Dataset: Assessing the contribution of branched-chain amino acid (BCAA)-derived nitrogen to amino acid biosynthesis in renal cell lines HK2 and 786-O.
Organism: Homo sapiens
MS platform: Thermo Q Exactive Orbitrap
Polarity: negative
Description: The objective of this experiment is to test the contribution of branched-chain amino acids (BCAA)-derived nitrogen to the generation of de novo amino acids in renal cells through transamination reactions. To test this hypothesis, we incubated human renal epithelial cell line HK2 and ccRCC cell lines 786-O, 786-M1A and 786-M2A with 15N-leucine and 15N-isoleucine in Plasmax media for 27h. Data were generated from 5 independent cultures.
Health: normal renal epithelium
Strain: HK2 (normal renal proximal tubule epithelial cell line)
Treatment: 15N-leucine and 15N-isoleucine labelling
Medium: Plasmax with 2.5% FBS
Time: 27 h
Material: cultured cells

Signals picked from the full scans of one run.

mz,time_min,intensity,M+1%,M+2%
183.057,2.15,1.6e5,-,-
104.987,2.15,7.2e4,-,-
183.109,2.15,6.5e4,-,-
188.985,2.15,5.3e4,-,-
294.903,2.17,2.1e5,-,-
160.061,2.17,1.3e5,-,-
311.028,2.17,6.9e4,-,-
416.992,2.17,5.8e4,-,-
207.138,2.17,5.5e4,-,-
448.363,2.17,5.5e4,-,-
377.982,2.17,5.0e4,-,-
134.047,2.19,1.1e5,-,-
244.905,2.19,6.2e4,-,-
249.781,2.19,6.1e4,-,-
76.970,2.21,1.6e5,-,-
186.973,2.21,9.5e4,-,-
207.829,2.21,7.5e4,-,-
105.936,2.23,6.8e5,-,-
123.902,2.23,6.3e5,-,-
205.832,2.23,2.3e5,-,-
224.762,2.25,6.4e4,-,-
114.901,2.25,5.3e4,-,-
244.170,2.30,1.1e5,-,-
75.015,2.30,9.8e4,-,-
171.960,2.30,6.8e4,-,-
162.902,2.32,1.4e5,-,-
440.859,2.32,7.1e4,-,-
93.019,2.32,5.5e4,-,-
219.207,2.32,5.3e4,-,-
162.022,2.32,5.0e4,-,-
162.959,2.34,3.3e5,-,-
400.867,2.34,1.8e5,-,-
164.899,2.34,9.5e4,-,-
301.071,2.34,7.6e4,-,-
199.133,2.34,5.8e4,-,-
101.981,2.34,5.0e4,-,-
125.900,2.36,2.2e5,-,-
203.834,2.36,2.0e5,-,-
188.938,2.36,1.9e5,-,-
75.015,2.36,8.3e4,-,-
146.965,2.38,3.2e5,-,-
334.895,2.38,2.6e5,-,-
312.913,2.38,9.9e4,-,-
268.923,2.38,8.9e4,-,-
139.023,2.38,7.6e4,-,-
94.982,2.38,7.1e4,-,-
223.797,2.38,5.5e4,-,-
277.924,2.38,5.5e4,-,-
313.930,2.40,1.0e5,-,-
206.949,2.42,9.6e4,-,-
272.921,2.42,6.8e4,-,-
350.869,2.42,5.4e4,-,-
76.012,2.44,6.8e5,-,-
138.019,2.44,6.4e5,-,-
228.931,2.44,4.3e5,-,-
219.163,2.44,1.0e5,-,-
206.046,2.44,6.9e4,-,-
251.147,2.44,5.6e4,-,-
88.040,2.44,5.5e4,-,-
277.143,2.46,8.2e4,-,-
98.024,2.49,2.4e5,-,-
125.900,2.49,1.8e5,-,-
92.021,2.49,7.9e4,-,-
180.066,2.49,6.9e4,-,-
330.170,2.49,6.7e4,-,-
294.764,2.49,5.3e4,-,-
421.225,2.49,5.1e4,-,-
103.999,2.51,4.1e5,-,-
310.877,2.51,6.4e4,-,-
285.799,2.51,5.9e4,-,-
116.934,2.53,4.1e5,-,-
135.970,2.53,2.2e5,-,-
311.168,2.53,7.9e4,-,-
286.238,2.53,5.4e4,-,-
283.263,2.55,3.9e5,17,-
174.059,2.55,1.8e5,-,-
122.967,2.55,1.5e5,-,-
210.051,2.55,1.1e5,-,-
132.929,2.55,9.2e4,-,-
219.186,2.55,9.0e4,-,-
235.121,2.55,7.2e4,-,-
204.912,2.55,6.0e4,-,-
75.015,2.55,5.9e4,-,-
154.087,2.57,6.2e5,-,-
281.248,2.57,3.9e5,17,-
76.970,2.57,1.9e5,-,-
203.868,2.57,1.5e5,-,-
256.235,2.57,1.2e5,-,-
129.019,2.57,1.2e5,-,-
198.864,2.57,1.1e5,-,-
436.282,2.57,1.0e5,-,-
165.091,2.57,6.3e4,-,-
155.071,2.57,5.9e4,-,-
239.066,2.57,5.4e4,-,-
462.298,2.57,5.1e4,-,-
214.832,2.59,4.0e5,-,-
231.080,2.59,3.8e5,-,-
212.834,2.59,3.2e5,-,-
556.324,2.59,2.2e5,-,-
260.128,2.59,2.1e5,-,-
478.293,2.59,1.8e5,-,-
152.986,2.59,9.5e4,-,-
452.277,2.59,9.2e4,-,-
169.123,2.59,5.1e4,-,-
421.213,2.61,8.6e5,-,-
194.868,2.61,4.7e5,-,-
125.900,2.61,3.5e5,-,-
135.970,2.61,2.5e5,-,-
597.303,2.61,1.6e5,-,-
371.058,2.63,7.7e5,20,-
153.071,2.63,7.7e5,-,-
103.040,2.63,7.5e5,-,-
267.064,2.63,6.8e5,-,-
138.086,2.63,6.2e5,-,-
196.866,2.63,5.2e5,-,-
85.029,2.63,4.0e5,-,-
146.028,2.63,3.9e5,-,-
245.056,2.63,3.9e5,-,-
223.074,2.63,3.8e5,-,-
240.103,2.63,3.7e5,-,-
411.135,2.63,3.3e5,-,-
126.060,2.63,2.9e5,-,-
273.083,2.63,2.8e5,-,-
136.070,2.63,2.8e5,-,-
117.055,2.63,2.8e5,-,-
134.047,2.63,2.7e5,-,-
181.069,2.63,2.3e5,-,-
178.051,2.63,2.1e5,-,-
82.070,2.63,1.7e5,-,-
142.050,2.63,1.1e5,-,-
289.045,2.63,1.0e5,-,-
238.121,2.63,7.7e4,-,-
131.071,2.63,7.6e4,-,-
134.865,2.63,7.5e4,-,-
201.076,2.63,6.6e4,-,-
96.960,2.63,5.9e4,-,-
91.996,2.63,5.1e4,-,-
138.019,2.65,7.7e5,-,-
402.192,2.65,6.4e5,-,-
133.991,2.65,2.3e5,-,-
137.035,2.65,1.8e5,-,-
170.082,2.65,1.5e5,-,-
280.980,2.65,5.5e4,-,-
143.034,2.65,5.3e4,-,-
87.008,2.67,5.5e5,-,-
162.022,2.67,4.1e5,-,-
311.028,2.67,2.3e5,-,-
192.033,2.67,1.6e5,-,-
268.059,2.69,8.0e5,13,-
129.092,2.69,5.2e5,-,-
84.009,2.69,3.3e5,-,-
435.023,2.69,2.2e5,-,-
96.977,2.69,1.7e5,-,-
482.253,2.69,6.3e4,-,-
133.086,2.69,5.0e4,-,-
416.991,2.72,9.0e4,-,-
207.829,2.72,7.5e4,-,-
456.984,2.72,7.2e4,-,-
141.092,2.74,1.1e5,-,-
219.185,2.74,9.4e4,-,-
116.928,2.76,5.3e5,-,-
117.928,2.78,9.1e4,-,-
87.008,2.82,6.3e5,4,-
426.285,2.82,2.9e5,24,-
125.900,2.82,2.5e5,-,-
166.957,2.82,1.1e5,-,-
179.034,2.82,5.0e4,-,-
189.033,2.85,4.5e5,-,-
200.002,2.85,2.3e5,-,-
88.040,2.85,1.3e5,-,-
218.094,2.85,1.3e5,-,-
218.088,2.85,5.8e4,-,-
452.013,2.85,5.6e4,-,-
281.098,2.87,6.4e5,10,-
129.092,2.87,4.6e5,-,-
392.068,2.87,3.7e5,15,-
322.076,2.87,1.7e5,-,-
155.046,2.87,1.0e5,-,-
346.049,2.87,7.4e4,-,-
94.993,2.87,7.0e4,-,-
121.065,2.87,5.6e4,-,-
437.213,2.89,3.9e5,17,-
240.084,2.89,3.6e5,12,-
303.080,2.89,1.7e5,-,-
146.082,2.89,1.7e5,-,-
298.029,2.89,1.5e5,-,-
132.012,2.89,1.5e5,-,-
300.026,2.89,1.4e5,-,-
262.066,2.89,1.2e5,-,-
368.030,2.89,7.8e4,-,-
318.028,2.89,6.0e4,-,-
292.139,2.89,5.5e4,-,-
230.139,2.89,4.9e4,-,-
88.040,2.91,1.5e5,-,-
219.101,2.91,6.9e4,-,-
470.044,2.91,6.4e4,-,-
128.035,2.96,2.2e5,-,-
110.975,2.96,1.5e5,-,-
138.019,2.98,6.4e5,9,-
105.936,2.98,6.2e5,-,-
